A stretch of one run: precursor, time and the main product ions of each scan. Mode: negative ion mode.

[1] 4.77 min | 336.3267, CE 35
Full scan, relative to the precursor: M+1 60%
|ProductMz|Rel. Int.|
|---:|---:|
|58.0286|34|
|84.1064|17|
|274.2554|18|
|274.8809|20|
|311.1715|17|
|318.8373|19|
|336.3274|999|

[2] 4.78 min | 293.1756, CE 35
|ProductMz|Rel. Int.|
|---:|---:|
|61.9872|35|
|71.0126|74|
|79.9562|22|
|96.9589|20|
|192.1146|47|
|220.1464|401|
|221.1543|999|
|236.1051|793|
|293.1778|221|

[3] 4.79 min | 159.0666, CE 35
|ProductMz|Rel. Int.|
|---:|---:|
|59.0126|83|
|61.9871|82|
|65.0133|143|
|74.9926|67|
|75.9932|39|
|78.9176|999|
|93.0527|135|
|97.0283|93|
|97.0647|50|
|106.0399|94|
|113.0960|56|
|115.0754|150|
|118.0402|86|
|118.9408|424|
|120.8511|38|
|132.0558|182|
|136.9515|113|
|159.0666|289|

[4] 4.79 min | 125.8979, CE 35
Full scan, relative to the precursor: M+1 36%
|ProductMz|Rel. Int.|
|---:|---:|
|60.8944|31|
|62.0580|31|
|111.0798|34|
|125.8987|999|

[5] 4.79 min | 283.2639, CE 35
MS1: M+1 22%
|ProductMz|Rel. Int.|
|---:|---:|
|283.2642|999|

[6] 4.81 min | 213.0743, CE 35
|ProductMz|Rel. Int.|
|---:|---:|
|63.9612|91|
|64.9690|206|
|65.9684|16|
|66.9648|11|
|92.0493|32|
|93.0527|33|
|94.0366|5|
|136.0427|23|
|137.0462|17|
|141.0005|35|
|142.0041|51|
|146.0965|8|
|147.0998|69|
|148.1122|13|
|149.1155|121|
|156.0116|16|
|157.0151|21|
|213.0780|999|

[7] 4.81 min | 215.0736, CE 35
|ProductMz|Rel. Int.|
|---:|---:|
|65.9570|103|
|66.9648|202|
|92.0492|28|
|93.0527|41|
|94.0368|7|
|138.0385|26|
|139.0421|18|
|142.9963|31|
|143.9999|52|
|144.0078|41|
|147.0999|71|
|149.1155|129|
|153.0912|10|
|158.0072|17|
|159.0112|22|
|171.0194|8|
|171.1017|25|
|215.0736|999|

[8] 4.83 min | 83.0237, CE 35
|ProductMz|Rel. Int.|
|---:|---:|
|66.9580|314|
|83.0238|999|

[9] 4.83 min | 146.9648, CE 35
|ProductMz|Rel. Int.|
|---:|---:|
|61.9871|999|
|65.0132|29|
|68.0130|20|
|119.0237|41|

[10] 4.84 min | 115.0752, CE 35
|ProductMz|Rel. Int.|
|---:|---:|
|57.9508|40|
|59.0126|98|
|71.0126|100|
|71.0490|453|
|73.0395|127|
|74.9926|72|
|83.0471|37|
|97.9301|177|
|105.1424|41|
|115.0753|999|

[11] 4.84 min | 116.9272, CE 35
|ProductMz|Rel. Int.|
|---:|---:|
|90.0085|7|
|99.9245|191|
|116.9273|999|

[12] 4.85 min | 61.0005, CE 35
|ProductMz|Rel. Int.|
|---:|---:|
|60.9918|999|

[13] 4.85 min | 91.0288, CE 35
|ProductMz|Rel. Int.|
|---:|---:|
|50.0024|196|
|59.9660|78|
|64.0182|37|
|65.0133|31|
|74.9895|570|
|75.9609|71|
|76.0489|31|
|80.8925|23|
|91.0289|999|

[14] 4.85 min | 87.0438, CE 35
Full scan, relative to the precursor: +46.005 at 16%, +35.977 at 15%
|ProductMz|Rel. Int.|
|---:|---:|
|84.1188|30|
|87.0439|999|

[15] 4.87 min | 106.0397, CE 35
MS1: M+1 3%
|ProductMz|Rel. Int.|
|---:|---:|
|59.9953|18|
|64.0180|99|
|65.0133|143|
|106.0398|999|

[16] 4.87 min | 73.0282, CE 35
|ProductMz|Rel. Int.|
|---:|---:|
|64.0979|11|
|64.1344|12|
|66.7434|13|
|66.7947|12|
|73.0283|999|

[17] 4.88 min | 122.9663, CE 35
|ProductMz|Rel. Int.|
|---:|---:|
|56.9947|376|
|58.0286|125|
|64.0182|146|
|81.0446|999|
|82.0287|396|
|95.0600|92|

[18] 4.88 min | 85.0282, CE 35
|ProductMz|Rel. Int.|
|---:|---:|
|68.9550|864|
|85.0282|999|

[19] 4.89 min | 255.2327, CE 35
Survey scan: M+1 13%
|ProductMz|Rel. Int.|
|---:|---:|
|255.2327|999|

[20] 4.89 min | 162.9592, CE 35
|ProductMz|Rel. Int.|
|---:|---:|
|56.9945|999|
|61.9871|47|
|65.0133|27|
|78.9175|21|
|82.0399|54|
|120.0435|23|
|121.0508|273|
|122.9664|435|
|136.0506|72|
|140.9771|291|
|162.9592|96|

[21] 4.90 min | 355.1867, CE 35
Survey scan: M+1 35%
|ProductMz|Rel. Int.|
|---:|---:|
|61.9872|999|
|72.8825|164|
|108.9722|145|
|144.9841|184|
|166.0535|781|
|219.1018|543|

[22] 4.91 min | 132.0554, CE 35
|ProductMz|Rel. Int.|
|---:|---:|
|51.9811|43|
|52.0496|49|
|65.0133|115|
|67.0290|625|
|77.0133|78|
|81.0447|209|
|91.0290|999|
|93.0002|100|
|104.9622|51|
|105.0446|266|
|107.9553|53|
|132.0558|797|

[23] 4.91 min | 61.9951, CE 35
|ProductMz|Rel. Int.|
|---:|---:|
|60.9919|5|
|61.9871|999|
|61.9951|319|

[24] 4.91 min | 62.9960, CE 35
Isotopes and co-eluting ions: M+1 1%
|ProductMz|Rel. Int.|
|---:|---:|
|60.9919|7|
|62.9961|999|

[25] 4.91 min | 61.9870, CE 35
|ProductMz|Rel. Int.|
|---:|---:|
|61.9871|999|
|61.9951|311|

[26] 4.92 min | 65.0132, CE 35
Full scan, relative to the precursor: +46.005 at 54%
|ProductMz|Rel. Int.|
|---:|---:|
|64.0054|27|
|64.9690|23|
|65.0133|999|

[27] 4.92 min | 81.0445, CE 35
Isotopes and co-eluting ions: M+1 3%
|ProductMz|Rel. Int.|
|---:|---:|
|64.0180|50|
|65.0133|177|
|81.0446|999|

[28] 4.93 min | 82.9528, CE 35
|ProductMz|Rel. Int.|
|---:|---:|
|66.9580|50|
|82.9529|999|

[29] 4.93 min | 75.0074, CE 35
|ProductMz|Rel. Int.|
|---:|---:|
|50.7359|42|
|58.1994|38|
|59.9567|51|
|59.9660|284|
|70.3646|48|
|75.0075|999|

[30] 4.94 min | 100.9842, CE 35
|ProductMz|Rel. Int.|
|---:|---:|
|56.9945|999|
|58.0285|285|
|60.9919|401|
|63.9959|163|
|74.9925|350|
|84.9498|215|

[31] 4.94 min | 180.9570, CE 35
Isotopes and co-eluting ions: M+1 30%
|ProductMz|Rel. Int.|
|---:|---:|
|52.9194|25|
|53.0188|25|
|63.9093|27|
|74.9926|999|
|78.9577|41|
|80.9155|30|
|91.0886|26|
|94.0696|25|
|95.9749|59|
|96.9588|32|
|97.9602|25|
|126.1282|29|
|140.9645|483|
|158.9753|170|
|180.9571|57|

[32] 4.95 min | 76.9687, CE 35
|ProductMz|Rel. Int.|
|---:|---:|
|59.9661|30|
|59.9840|21|
|76.9688|999|

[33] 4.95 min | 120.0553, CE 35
|ProductMz|Rel. Int.|
|---:|---:|
|61.9871|76|
|62.0761|23|
|65.0132|29|
|79.0289|42|
|120.0555|999|

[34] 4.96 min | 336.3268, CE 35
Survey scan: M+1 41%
|ProductMz|Rel. Int.|
|---:|---:|
|53.0246|17|
|58.0285|26|
|148.1245|19|
|154.0718|19|
|218.9915|43|
|219.0043|51|
|254.9070|25|
|318.8888|23|
|321.7043|18|
|336.3272|999|

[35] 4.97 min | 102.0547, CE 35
|ProductMz|Rel. Int.|
|---:|---:|
|61.9871|434|
|63.9811|44|
|64.0661|51|
|73.0283|723|
|102.0548|999|

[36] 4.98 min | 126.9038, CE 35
|ProductMz|Rel. Int.|
|---:|---:|
|126.9038|999|

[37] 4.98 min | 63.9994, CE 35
|ProductMz|Rel. Int.|
|---:|---:|
|51.9249|24|
|63.9994|999|

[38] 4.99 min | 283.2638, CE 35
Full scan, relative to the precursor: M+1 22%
|ProductMz|Rel. Int.|
|---:|---:|
|283.2641|999|

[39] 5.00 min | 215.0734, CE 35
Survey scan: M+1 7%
|ProductMz|Rel. Int.|
|---:|---:|
|65.9570|96|
|66.9648|220|
|92.0494|34|
|93.0526|42|
|126.9038|34|
|138.0385|28|
|139.0418|20|
|142.9963|39|
|143.9998|45|
|144.0081|49|
|147.0999|88|
|149.1154|137|
|153.0909|11|
|158.0074|13|
|159.0108|31|
|171.0192|10|
|171.1018|18|
|215.0735|999|

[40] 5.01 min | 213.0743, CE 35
|ProductMz|Rel. Int.|
|---:|---:|
|63.9612|96|
|64.9690|211|
|65.9684|14|
|66.9647|9|
|92.0493|30|
|93.0527|36|
|94.0366|6|
|136.0427|28|
|137.0463|17|
|141.0005|34|
|142.0040|44|
|146.0965|8|
|147.0998|73|
|148.1122|15|
|149.1154|119|
|156.0115|15|
|157.0152|17|
|213.0779|999|

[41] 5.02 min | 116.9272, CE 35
|ProductMz|Rel. Int.|
|---:|---:|
|73.0282|9|
|90.0085|9|
|99.9245|191|
|116.9273|999|

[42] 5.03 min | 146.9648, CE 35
|ProductMz|Rel. Int.|
|---:|---:|
|61.9871|999|

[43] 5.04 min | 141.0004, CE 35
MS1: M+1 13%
|ProductMz|Rel. Int.|
|---:|---:|
|63.9612|375|
|64.0124|66|
|74.9926|999|
|91.8967|52|
|141.0004|286|

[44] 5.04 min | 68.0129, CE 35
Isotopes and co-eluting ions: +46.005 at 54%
|ProductMz|Rel. Int.|
|---:|---:|
|50.0024|376|
|51.3788|21|
|55.9688|15|
|57.0080|19|
|58.7903|19|
|59.0969|17|
|61.9985|18|
|65.9975|18|
|68.0129|999|

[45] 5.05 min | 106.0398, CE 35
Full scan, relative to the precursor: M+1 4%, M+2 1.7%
|ProductMz|Rel. Int.|
|---:|---:|
|57.0431|7|
|58.0371|7|
|59.9953|57|
|64.0180|129|
|65.0133|134|
|106.0398|999|

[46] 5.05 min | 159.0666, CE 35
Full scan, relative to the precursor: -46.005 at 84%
|ProductMz|Rel. Int.|
|---:|---:|
|57.0334|54|
|59.0126|53|
|61.9871|143|
|65.0133|156|
|74.9924|104|
|78.9176|999|
|91.0290|59|
|93.0526|158|
|97.0282|54|
|106.0398|190|
|113.0960|77|
|115.0752|112|
|118.0399|98|
|118.9409|212|
|119.0476|70|
|132.0558|131|
|136.9513|73|
|159.0663|402|

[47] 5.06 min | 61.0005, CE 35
|ProductMz|Rel. Int.|
|---:|---:|
|60.9919|999|

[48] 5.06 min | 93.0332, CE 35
|ProductMz|Rel. Int.|
|---:|---:|
|59.9661|15|
|65.0133|17|
|65.0384|12|
|65.9972|14|
|73.0102|53|
|74.9895|131|
|75.9609|14|
|76.9688|27|
|89.8626|8|
|93.0333|999|

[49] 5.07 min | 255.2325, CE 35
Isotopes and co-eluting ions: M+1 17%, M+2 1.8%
|ProductMz|Rel. Int.|
|---:|---:|
|255.2327|999|

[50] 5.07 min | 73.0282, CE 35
|ProductMz|Rel. Int.|
|---:|---:|
|51.3600|11|
|63.8870|8|
|66.6355|11|
|73.0283|999|

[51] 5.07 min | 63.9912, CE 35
|ProductMz|Rel. Int.|
|---:|---:|
|63.9612|11|
|63.9914|999|

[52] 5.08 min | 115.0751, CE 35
|ProductMz|Rel. Int.|
|---:|---:|
|59.0126|129|
|71.0490|314|
|73.0396|80|
|97.9301|125|
|115.0753|999|

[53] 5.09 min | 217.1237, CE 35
|ProductMz|Rel. Int.|
|---:|---:|
|61.9871|199|
|97.9352|158|
|113.9078|166|
|116.0702|157|
|126.9040|493|
|130.0866|407|
|143.1184|219|
|145.0120|213|
|164.9282|177|
|173.0925|383|
|187.1081|999|
|188.8062|216|

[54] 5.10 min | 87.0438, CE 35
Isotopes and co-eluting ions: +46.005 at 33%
|ProductMz|Rel. Int.|
|---:|---:|
|52.2731|33|
|58.0354|34|
|72.6986|34|
|76.6723|34|
|79.4270|33|
|87.0439|999|

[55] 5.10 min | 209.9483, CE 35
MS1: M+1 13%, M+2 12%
|ProductMz|Rel. Int.|
|---:|---:|
|61.9871|999|
|141.0005|98|
|156.0116|69|
|209.9485|500|

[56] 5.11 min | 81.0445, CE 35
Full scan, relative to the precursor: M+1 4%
|ProductMz|Rel. Int.|
|---:|---:|
|64.0180|48|
|65.0133|185|
|81.0446|999|

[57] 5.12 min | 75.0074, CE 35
|ProductMz|Rel. Int.|
|---:|---:|
|57.0147|40|
|59.9660|560|
|63.6102|43|
|71.2729|38|
|72.9918|39|
|75.0075|999|

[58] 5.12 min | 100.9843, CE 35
|ProductMz|Rel. Int.|
|---:|---:|
|56.9946|999|
|58.0287|320|
|60.9918|456|
|61.9870|234|
|74.9925|460|
|78.9325|206|
|94.8613|204|
|95.1102|193|

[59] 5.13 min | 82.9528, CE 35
|ProductMz|Rel. Int.|
|---:|---:|
|66.9580|59|
|82.9529|999|

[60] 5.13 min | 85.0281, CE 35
|ProductMz|Rel. Int.|
|---:|---:|
|55.0309|55|
|68.9550|434|
|85.0282|999|

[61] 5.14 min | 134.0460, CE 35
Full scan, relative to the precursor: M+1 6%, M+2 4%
|ProductMz|Rel. Int.|
|---:|---:|
|65.0133|9|
|92.0242|44|
|107.0351|198|
|134.0461|999|

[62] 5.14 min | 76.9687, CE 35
|ProductMz|Rel. Int.|
|---:|---:|
|59.9660|32|
|59.9840|24|
|76.9688|999|

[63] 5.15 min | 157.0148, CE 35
|ProductMz|Rel. Int.|
|---:|---:|
|65.0133|77|
|74.9926|40|
|78.9721|49|
|79.9800|58|
|89.0133|26|
|90.9702|159|
|91.0290|14|
|92.0493|163|
|93.0527|571|
|113.0595|12|
|113.0961|24|
|115.0291|45|
|116.9273|20|
|130.0400|188|
|134.9722|25|
|157.0152|999|

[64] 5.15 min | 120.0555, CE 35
|ProductMz|Rel. Int.|
|---:|---:|
|61.9871|148|
|65.0132|26|
|79.0290|37|
|93.0333|25|
|95.9931|25|
|120.0555|999|

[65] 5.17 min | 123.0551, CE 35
|ProductMz|Rel. Int.|
|---:|---:|
|56.9946|137|
|58.0286|203|
|59.9841|112|
|64.0180|193|
|65.0133|122|
|68.0690|81|
|77.0831|82|
|81.0446|999|
|82.0285|287|
|82.0399|87|
|82.9533|90|
|90.0003|71|
|96.0119|71|
|96.0441|86|
|96.0871|71|
|107.8436|86|
|123.0552|663|

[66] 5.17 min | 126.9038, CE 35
|ProductMz|Rel. Int.|
|---:|---:|
|126.9039|999|

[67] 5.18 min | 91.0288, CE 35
|ProductMz|Rel. Int.|
|---:|---:|
|50.0024|191|
|57.8957|23|
|59.0126|32|
|59.9661|75|
|64.0180|62|
|74.9895|480|
|75.9610|90|
|91.0289|999|

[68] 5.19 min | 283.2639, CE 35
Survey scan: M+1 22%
|ProductMz|Rel. Int.|
|---:|---:|
|218.0226|9|
|283.2641|999|

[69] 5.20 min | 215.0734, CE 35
|ProductMz|Rel. Int.|
|---:|---:|
|64.9690|10|
|65.9570|114|
|66.9648|224|
|92.0493|26|
|93.0527|37|
|126.9041|25|
|138.0386|33|
|139.0418|19|
|142.9964|32|
|143.9997|46|
|144.0081|38|
|147.0998|82|
|149.1154|124|
|158.0074|15|
|159.0108|17|
|171.0191|9|
|171.1018|9|
|215.0736|999|

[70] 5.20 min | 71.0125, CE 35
|ProductMz|Rel. Int.|
|---:|---:|
|50.2341|12|
|51.4247|11|
|52.1016|13|
|54.2738|11|
|64.1374|13|
|67.3055|12|
|71.0126|999|

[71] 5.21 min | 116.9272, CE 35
|ProductMz|Rel. Int.|
|---:|---:|
|73.0283|5|
|90.0084|8|
|99.9245|199|
|116.9273|999|

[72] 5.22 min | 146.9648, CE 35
|ProductMz|Rel. Int.|
|---:|---:|
|61.9871|999|

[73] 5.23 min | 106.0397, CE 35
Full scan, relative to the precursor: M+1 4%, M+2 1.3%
|ProductMz|Rel. Int.|
|---:|---:|
|58.0331|6|
|59.9953|23|
|64.0180|117|
|65.0133|146|
|87.9237|6|
|90.9544|5|
|106.0399|999|

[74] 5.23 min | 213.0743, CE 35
|ProductMz|Rel. Int.|
|---:|---:|
|63.9612|97|
|64.9690|212|
|65.9684|12|
|66.9648|9|
|92.0493|30|
|93.0526|35|
|94.0366|5|
|136.0428|26|
|137.0463|15|
|141.0005|33|
|142.0041|48|
|146.0968|10|
|147.0998|69|
|148.1122|16|
|149.1155|115|
|156.0114|16|
|157.0153|24|
|213.0779|999|

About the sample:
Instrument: Q Exactive
Treatment: 13C7,15N-labelled homarine
Latitude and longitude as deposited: 48.15 N, 123.01 W
Dose: 90 nM
Setting: Puget Sound seawater, 8 m depth, summer
Method: HILIC negative mode DDA
Material: marine particulate matter on filter
Time: 0 hours
Dataset: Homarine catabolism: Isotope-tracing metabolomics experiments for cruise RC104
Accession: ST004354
